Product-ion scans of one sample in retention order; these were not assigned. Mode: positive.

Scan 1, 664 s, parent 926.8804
mz,intensity
158.964,6
203.020,5
226.950,15
228.196,5
228.969,6
243.950,6
292.968,5
294.931,5
317.928,5
362.923,9
372.875,5
450.897,5
494.301,5
494.562,100
495.565,33
496.570,11
498.891,6
515.707,5
524.636,5
603.457,6
607.380,5
642.041,5
649.151,7
650.760,6
690.960,6
859.552,7
860.535,6
861.708,5

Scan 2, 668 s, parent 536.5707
mz,intensity
129.984,6
197.976,7
226.952,12
245.102,7
265.960,21
266.989,8
281.174,6
284.298,19
285.297,12
318.775,6
334.978,7
341.357,6
352.351,7
371.157,6
401.936,6
437.368,6
453.786,9
468.911,7
489.263,7
494.531,11
495.557,6
501.788,7
520.577,12
532.840,7
533.285,8
534.328,11
534.562,9
536.577,100

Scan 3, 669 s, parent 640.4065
mz,intensity
129.993,23
146.913,14
155.072,19
193.084,14
215.092,16
216.929,18
226.953,13
232.981,13
235.079,13
255.235,13
261.100,13
265.961,21
283.261,21
284.263,13
301.133,15
333.206,15
336.933,14
440.955,13
442.859,14
504.923,16
552.283,16
573.417,14
638.348,13
638.398,15
638.509,18
638.647,15
638.825,13
640.410,100

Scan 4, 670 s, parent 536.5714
mz,intensity
102.130,5
122.093,5
197.973,5
225.179,4
254.025,4
265.239,4
265.961,7
268.288,5
281.050,4
284.292,11
284.806,4
290.803,6
309.049,4
316.221,4
333.951,5
340.346,4
407.207,5
411.218,4
428.258,5
453.792,6
471.785,5
482.213,5
494.525,12
496.806,4
520.565,5
525.887,5
534.608,6
536.577,100

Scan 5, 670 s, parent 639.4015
mz,intensity
108.078,6
129.911,7
129.986,7
158.961,15
193.147,6
194.105,5
197.971,5
226.954,8
250.251,6
265.958,11
295.937,7
314.119,6
336.925,6
418.951,6
437.196,6
438.917,6
507.134,7
569.305,14
570.324,7
575.417,6
588.074,6
593.612,9
607.348,7
621.304,6
637.296,7
637.403,8
637.503,9
639.407,100

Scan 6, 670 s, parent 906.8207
mz,intensity
158.963,14
226.950,100
227.952,15
228.950,8
267.272,8
344.205,9
362.924,18
394.342,8
430.914,26
493.454,8
494.565,40
498.893,10
515.248,14
520.225,9
569.016,8
581.245,8
605.887,9
613.717,8
631.245,18
634.870,18
665.498,8
702.857,12
719.947,9
739.826,9
770.853,8
902.566,12
903.564,27
904.571,15

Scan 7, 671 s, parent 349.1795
mz,intensity
96.077,4
143.102,5
197.967,4
293.074,4
293.132,4
308.968,5
318.152,6
347.166,9
347.247,5
347.347,4
349.181,100

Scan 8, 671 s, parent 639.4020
mz,intensity
108.087,5
122.098,6
156.073,7
158.964,6
160.967,6
197.976,6
205.196,5
215.083,5
226.950,6
261.125,6
266.956,6
270.270,6
284.272,7
339.157,6
359.269,7
366.949,8
378.806,6
387.882,6
432.915,6
441.263,7
500.770,6
500.891,6
569.312,11
569.360,6
591.297,6
637.435,8
637.883,5
639.405,100

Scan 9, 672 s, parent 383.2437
mz,intensity
89.932,4
91.936,4
130.963,6
147.015,4
149.020,4
151.018,4
163.032,8
177.044,4
189.070,4
191.100,4
204.091,5
231.110,7
245.131,5
247.123,6
259.143,6
260.146,4
261.145,4
273.166,7
274.166,5
315.210,14
316.211,7
317.210,4
342.219,100
343.222,14
344.217,65
344.275,4
344.404,4
345.226,5

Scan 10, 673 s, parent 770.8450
mz,intensity
158.959,13
226.949,100
227.951,12
235.130,8
271.101,19
273.105,9
294.939,13
300.984,11
362.924,59
430.911,42
441.768,9
449.339,8
456.315,10
498.435,8
498.895,56
499.914,10
566.888,31
567.888,8
605.897,12
634.872,58
702.861,37
735.382,25
736.963,9
737.383,26
738.382,18
739.376,12
767.550,12
768.842,8

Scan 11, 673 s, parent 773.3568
mz,intensity
129.986,11
158.961,23
211.131,9
226.949,59
271.111,24
271.154,11
273.099,15
307.074,11
309.108,9
362.926,35
430.909,31
451.289,15
498.896,40
499.907,9
699.411,18
700.401,12
701.404,15
702.864,13
735.383,23
736.383,12
737.383,32
739.391,22
740.386,13
770.452,9
771.370,75
771.484,100
771.601,9
773.363,83

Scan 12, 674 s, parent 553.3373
mz,intensity
122.099,2
150.129,2
216.929,2
331.102,2
385.160,2
425.191,2
441.220,13
442.217,3
444.223,2
464.529,2
465.244,4
495.832,2
497.277,100
498.282,39
499.280,8
500.288,2
534.535,2
550.628,4
551.354,16
551.584,2
551.641,4
551.818,4
553.338,5

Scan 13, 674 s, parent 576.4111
mz,intensity
159.027,9
162.127,10
173.074,8
187.148,10
239.972,9
248.140,10
251.048,19
256.266,10
287.149,10
299.116,9
307.106,51
308.110,10
363.171,88
364.179,19
419.235,36
420.235,13
440.971,11
441.300,12
475.297,100
476.219,11
476.300,25
480.550,9
520.235,8
520.355,77
521.356,49
536.560,11
573.335,17
573.420,15

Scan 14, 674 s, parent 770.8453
mz,intensity
158.961,25
226.952,100
227.984,18
228.952,16
265.956,24
294.937,19
338.206,18
352.848,15
362.848,17
362.924,28
430.913,34
459.344,16
468.881,17
498.904,62
534.407,16
566.892,20
572.050,16
613.461,18
634.878,41
635.877,31
636.885,30
702.865,31
726.849,17
735.380,23
737.384,38
766.543,19
767.669,17
770.843,51

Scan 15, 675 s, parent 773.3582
mz,intensity
106.946,9
122.099,9
158.963,26
164.829,11
226.950,81
244.846,9
252.204,10
284.813,10
362.927,16
379.904,10
391.825,9
401.937,12
430.912,51
432.842,10
472.902,9
498.901,16
537.896,9
566.881,9
570.371,9
612.372,9
634.882,14
701.404,15
703.403,9
738.377,11
742.537,9
771.372,13
771.491,100
773.366,12

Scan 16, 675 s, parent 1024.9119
mz,intensity
158.963,10
218.924,6
226.951,19
247.125,6
304.966,5
362.919,8
431.915,9
449.907,5
455.322,6
456.840,5
483.771,5
493.547,5
494.564,100
495.571,40
496.572,7
497.579,6
498.902,8
559.872,6
566.893,5
632.888,5
642.140,7
717.328,6
851.866,5
852.354,7
859.551,6
872.713,5
873.325,5
889.806,5

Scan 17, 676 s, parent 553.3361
mz,intensity
63.066,6
156.087,7
184.895,7
200.959,8
285.099,7
301.144,6
365.279,9
383.256,7
418.231,6
465.517,9
466.535,6
484.214,6
492.540,7
497.279,74
498.282,31
498.882,6
499.286,9
516.284,6
519.323,7
522.826,6
535.614,8
538.294,11
539.491,6
550.631,16
551.231,6
551.268,11
551.356,100
551.634,10

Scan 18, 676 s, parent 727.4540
mz,intensity
122.099,13
129.982,6
158.962,13
192.076,7
226.950,22
227.964,9
252.872,11
253.869,6
266.980,7
271.152,7
277.177,8
320.867,7
397.190,7
437.160,7
455.327,7
467.318,7
488.806,7
494.562,6
520.957,6
524.820,12
545.308,8
559.077,7
592.827,7
606.278,7
714.959,7
723.933,9
725.448,6
727.462,100

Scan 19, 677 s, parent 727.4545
mz,intensity
106.089,7
148.985,5
184.895,5
221.138,5
226.949,7
245.232,7
254.866,6
256.961,5
336.929,6
352.900,5
362.918,5
368.351,7
456.832,9
583.267,4
590.800,5
602.824,5
653.463,5
657.372,7
662.405,5
663.071,5
663.461,5
673.263,5
687.430,5
692.392,5
723.551,5
724.487,5
725.667,5
727.458,100

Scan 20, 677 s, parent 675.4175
mz,intensity
91.976,9
117.050,8
125.106,9
158.965,13
200.953,9
226.953,8
257.095,9
265.933,8
265.961,15
275.201,8
301.195,9
336.918,13
401.935,13
419.193,8
430.918,10
469.916,10
472.900,14
495.277,10
509.216,9
573.469,10
663.507,12
671.480,9
672.420,14
672.570,8
672.628,10
673.356,13
673.645,8
675.421,100

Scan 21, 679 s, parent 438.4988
mz,intensity
120.982,1
129.086,1
140.080,1
149.026,1
182.184,1
186.215,1
209.043,1
214.250,1
242.281,1
244.861,1
268.242,1
273.055,1
301.889,1
303.177,1
304.974,1
315.099,1
367.205,1
371.161,1
396.177,1
399.950,1
407.862,1
408.027,1
419.198,1
431.840,1
436.164,1
436.474,1
436.974,1
438.502,100

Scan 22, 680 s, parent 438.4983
mz,intensity
126.970,1
129.990,1
149.024,1
152.047,1
197.202,1
214.252,3
215.256,1
242.278,1
244.292,1
246.750,1
274.067,1
284.292,2
285.291,1
300.999,1
305.146,1
344.276,1
358.226,1
365.286,1
369.288,1
370.111,1
372.172,1
395.359,1
407.244,1
414.279,1
431.907,1
433.762,1
436.307,1
438.504,100

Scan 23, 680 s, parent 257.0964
mz,intensity
134.167,8
208.184,10
255.184,8
257.099,100

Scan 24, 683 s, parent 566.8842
mz,intensity
158.019,13
158.962,55
161.129,11
226.949,100
227.955,11
252.871,14
255.288,13
265.969,13
276.120,11
294.934,31
296.893,11
299.315,12
311.320,11
362.925,68
376.200,11
430.912,45
469.337,11
511.578,11
522.555,17
523.564,22
524.577,17
532.352,11
537.577,11
557.303,11
564.638,22
564.846,11
565.328,20
565.355,16

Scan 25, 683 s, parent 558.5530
mz,intensity
120.986,11
130.163,12
133.079,8
158.961,7
209.037,6
226.952,9
284.319,8
284.811,6
285.804,7
298.923,8
336.136,7
377.154,7
378.152,7
420.806,8
423.218,8
475.137,8
484.878,11
501.408,6
513.338,7
516.509,7
517.350,7
527.308,11
545.618,7
555.382,5
556.302,9
556.601,5
558.557,100

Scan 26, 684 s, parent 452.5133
mz,intensity
127.149,11
158.961,24
172.111,11
189.083,15
199.014,16
209.037,11
226.950,15
242.289,10
243.120,12
255.161,11
276.259,12
283.310,13
285.182,15
302.994,11
318.863,11
342.866,10
384.690,11
389.326,11
393.206,14
402.094,13
414.270,11
419.753,20
449.194,16
449.439,12
450.198,15
450.425,11
450.457,11
452.518,100

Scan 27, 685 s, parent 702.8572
mz,intensity
108.083,9
158.962,36
197.187,9
225.009,9
226.950,100
227.956,10
256.954,10
265.959,10
269.169,8
271.080,12
294.856,8
300.063,8
362.926,40
388.851,8
430.915,81
463.336,10
498.905,13
527.874,9
551.833,9
566.892,22
570.888,9
573.331,9
631.821,9
632.902,8
637.361,8
669.447,9
687.728,8
699.392,10

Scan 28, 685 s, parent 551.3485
mz,intensity
100.110,8
107.068,8
110.089,8
137.116,7
191.180,9
217.974,8
226.951,8
232.092,13
239.164,10
240.267,8
241.924,8
268.259,8
282.318,8
304.930,9
437.858,9
464.511,7
465.242,13
466.289,11
478.266,10
481.259,22
508.533,11
509.561,13
512.959,8
521.592,8
548.360,8
548.571,17
549.511,8
551.352,100

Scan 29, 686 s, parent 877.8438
mz,intensity
122.097,8
158.964,8
225.965,7
226.949,49
252.877,7
265.961,15
287.162,9
362.917,16
430.912,9
441.297,11
469.922,8
480.554,11
494.562,18
498.895,8
534.267,11
566.894,10
593.270,18
594.273,28
595.278,28
596.283,8
608.888,15
644.900,7
741.881,12
808.660,7
873.580,100
874.585,21
875.585,24
875.698,8

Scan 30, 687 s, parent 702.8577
mz,intensity
158.960,21
197.975,7
221.979,5
226.949,60
227.953,7
228.951,6
264.263,5
265.141,5
265.956,7
294.939,6
362.925,31
401.942,6
427.301,5
430.911,100
431.919,9
498.899,26
499.902,6
500.898,7
525.306,5
537.917,7
566.887,22
634.872,13
639.413,5
648.502,5
699.389,5
699.976,8
700.667,6
700.931,5

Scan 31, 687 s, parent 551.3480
mz,intensity
122.093,9
157.082,9
186.088,11
221.973,7
265.961,13
268.294,16
271.144,9
311.695,9
324.334,8
332.162,7
341.183,9
362.922,8
381.164,8
465.246,11
467.182,8
481.253,31
485.004,9
485.802,9
498.936,8
503.236,8
508.531,8
534.557,11
536.749,10
548.530,7
548.595,8
549.338,10
549.542,8
551.351,100

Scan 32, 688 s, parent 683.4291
mz,intensity
108.107,87
130.017,58
150.164,66
159.002,56
175.159,57
184.147,53
227.006,70
233.238,49
265.005,73
272.764,60
319.275,69
376.029,53
389.943,55
395.303,51
397.340,51
398.329,79
409.486,53
419.341,77
431.016,90
441.421,60
484.054,53
567.019,57
599.052,51
613.492,100
614.467,52
617.649,79
681.559,53
681.673,51

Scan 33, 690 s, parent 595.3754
mz,intensity
143.108,13
159.002,25
200.142,13
227.004,100
266.027,14
288.959,12
295.011,35
323.944,16
325.130,17
351.081,13
363.008,47
369.312,12
388.945,33
392.010,13
431.012,35
456.952,22
464.204,13
494.676,13
506.675,19
525.427,49
547.387,17
551.488,17
592.526,14
592.737,20
592.791,16
593.459,23
593.501,21
593.788,13

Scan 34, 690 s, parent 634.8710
mz,intensity
86.106,8
91.000,12
95.112,9
106.997,8
159.001,59
227.006,100
266.030,8
279.881,10
295.006,7
299.168,8
305.272,8
363.013,58
431.020,32
432.024,15
433.021,12
486.229,8
496.980,8
499.018,17
554.411,8
567.028,10
569.441,14
570.459,11
591.379,9
591.609,8
631.447,9
632.766,10
633.091,9
634.872,8

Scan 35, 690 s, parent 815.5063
mz,intensity
133.093,21
158.997,26
159.023,22
159.173,20
200.997,35
227.009,100
266.025,22
307.209,22
320.942,32
323.303,23
342.957,25
365.025,25
385.331,23
393.162,23
437.282,30
444.387,22
448.016,23
471.052,22
471.952,24
505.076,22
516.015,43
544.250,25
585.584,33
677.105,22
724.166,24
746.600,22
801.970,22
811.270,23

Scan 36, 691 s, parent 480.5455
mz,intensity
91.005,5
149.016,4
166.091,5
206.872,4
228.262,4
240.267,4
270.312,5
336.125,4
395.820,5
412.877,5
418.265,5
438.374,4
438.457,4
441.294,20
461.435,4
470.207,6
477.235,4
477.270,7
478.228,8
478.270,5
478.319,4
478.534,4
480.547,100

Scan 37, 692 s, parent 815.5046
mz,intensity
129.988,9
158.967,13
175.949,8
200.950,14
218.920,9
226.949,25
262.184,11
266.965,8
271.066,8
281.209,9
294.942,15
296.254,10
306.199,10
371.166,8
419.358,10
430.912,12
437.174,9
448.883,9
498.894,9
509.897,9
524.823,8
537.241,11
750.647,8
785.423,9
812.650,11
812.704,9
813.494,8
815.510,100

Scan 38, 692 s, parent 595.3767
mz,intensity
64.998,7
107.008,7
158.961,6
184.888,7
192.182,6
226.949,11
282.285,6
282.311,7
312.332,6
313.208,6
317.176,7
325.816,6
362.924,8
388.865,6
458.933,6
459.197,7
460.401,6
494.571,6
498.265,6
499.817,7
505.287,7
513.237,9
525.292,26
526.290,11
575.437,7
592.640,7
593.544,6
595.375,100

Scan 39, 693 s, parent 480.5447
mz,intensity
149.023,4
209.039,5
232.088,4
243.939,4
244.135,4
255.294,4
256.258,4
257.292,3
266.049,4
270.314,3
291.236,4
308.191,4
325.920,3
351.211,4
364.953,4
408.439,4
411.220,3
415.132,4
436.483,4
439.240,4
441.297,9
442.292,10
477.119,4
477.412,4
478.232,4
478.278,5
478.777,4
480.546,100

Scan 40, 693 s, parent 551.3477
mz,intensity
142.058,7
173.083,10
200.059,10
209.043,10
232.901,8
243.126,12
254.282,8
288.938,8
288.985,8
296.329,8
298.340,9
311.256,10
333.949,8
338.379,9
368.391,9
440.225,8
441.228,11
464.179,10
481.262,33
482.264,11
484.718,12
494.566,9
506.518,8
506.585,9
548.853,12
549.381,8
549.482,33
551.349,100

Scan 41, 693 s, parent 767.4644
mz,intensity
122.030,14
134.093,12
158.960,29
158.983,14
176.028,12
226.950,100
261.156,14
264.053,14
266.965,13
284.821,14
301.214,12
320.866,19
423.225,12
430.912,20
496.227,12
498.900,52
523.578,13
529.254,12
566.886,25
569.271,35
570.276,13
582.467,13
634.867,28
635.907,13
764.489,16
764.703,12
765.697,12
767.474,64

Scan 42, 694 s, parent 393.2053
mz,intensity
158.966,2
186.092,4
226.948,10
261.121,5
294.844,3
308.925,4
325.051,3
325.891,5
349.270,4
390.150,3
391.174,5
391.342,4
393.207,100

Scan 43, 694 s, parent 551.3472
mz,intensity
129.990,10
155.065,10
171.057,9
213.009,9
221.132,9
226.950,22
256.265,13
287.134,9
309.135,14
329.267,8
331.180,10
338.127,9
407.113,10
453.254,9
464.531,8
465.256,9
467.207,8
481.264,34
481.800,9
483.274,8
497.266,9
506.567,9
507.567,9
540.842,9
548.359,10
549.341,12
549.486,35
551.349,100

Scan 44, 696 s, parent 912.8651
mz,intensity
163.002,7
226.952,31
265.965,18
293.917,7
294.934,7
339.139,7
353.102,7
358.995,10
362.925,11
370.945,8
372.945,7
430.926,8
460.227,7
466.538,7
492.450,10
494.564,100
494.697,7
495.472,7
495.567,31
496.167,7
496.569,7
522.594,8
544.020,7
566.893,11
591.245,7
632.266,7
779.907,7
846.620,8

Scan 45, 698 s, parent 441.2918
mz,intensity
141.158,7
215.252,9
245.089,8
265.960,5
269.198,8
275.115,8
296.920,7
354.146,8
371.147,8
372.169,8
374.908,7
397.966,10
399.238,8
438.195,7
438.238,20
438.502,100
439.242,6
439.336,7
439.377,5
439.506,55
441.289,77

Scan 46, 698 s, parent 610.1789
mz,intensity
132.962,13
149.043,33
207.031,17
221.085,49
222.083,34
239.093,23
265.962,17
267.001,35
268.004,19
281.047,33
285.012,47
286.011,18
328.973,13
336.923,16
355.069,100
356.067,31
357.064,19
371.094,17
373.078,15
400.982,20
404.913,20
465.515,12
521.589,15
547.325,15
577.127,27
607.472,18
607.843,13
610.180,97

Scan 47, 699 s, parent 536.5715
mz,intensity
108.079,4
129.984,6
169.066,4
173.070,4
221.970,4
226.951,4
265.958,13
266.000,5
270.269,4
284.293,18
285.301,6
327.200,6
353.358,4
400.374,4
417.223,4
438.948,5
453.219,5
454.780,4
455.315,5
458.940,4
465.247,4
471.801,4
475.321,4
524.147,5
533.420,4
534.555,7
534.818,5
536.571,100

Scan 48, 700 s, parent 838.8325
mz,intensity
158.959,16
158.991,7
213.070,8
226.949,100
237.219,6
265.957,11
291.888,6
294.931,10
295.939,7
296.874,6
352.913,6
362.923,33
389.261,6
430.908,15
494.550,8
502.878,7
538.243,6
566.885,37
569.474,8
634.873,15
636.861,6
693.824,7
702.797,6
702.856,25
703.851,9
770.830,11
816.258,6
836.737,6

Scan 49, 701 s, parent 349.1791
mz,intensity
142.119,6
144.103,5
172.107,4
215.070,6
216.913,4
227.057,7
251.047,4
278.933,5
281.158,4
282.983,5
347.137,10
347.668,4
349.179,100

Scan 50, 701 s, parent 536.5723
mz,intensity
91.907,4
102.091,4
107.073,3
129.985,6
130.983,4
158.968,3
197.966,3
226.947,8
226.988,5
232.979,5
254.277,3
265.959,7
267.968,4
284.290,10
285.291,8
286.304,3
319.935,4
333.952,3
365.253,3
454.970,5
463.278,4
467.249,3
469.329,7
483.268,3
493.504,3
533.538,5
534.556,9
536.571,100

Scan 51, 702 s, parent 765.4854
mz,intensity
122.093,8
128.957,4
158.963,8
169.903,4
226.947,25
252.876,5
285.315,4
294.937,6
411.243,4
423.355,4
430.908,10
441.327,4
472.941,4
476.248,4
494.271,6
498.893,21
522.587,6
549.279,4
566.288,5
566.879,6
567.290,34
568.298,27
569.291,5
634.874,15
702.854,5
761.525,5
762.865,5
765.489,100

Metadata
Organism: Cyanobacteria
MS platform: maXis
Preparation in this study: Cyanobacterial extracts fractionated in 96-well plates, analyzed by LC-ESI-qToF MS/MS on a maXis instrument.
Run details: method: LC-ESI-qToF MS/MS, maXis
Data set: Cyanobacteria
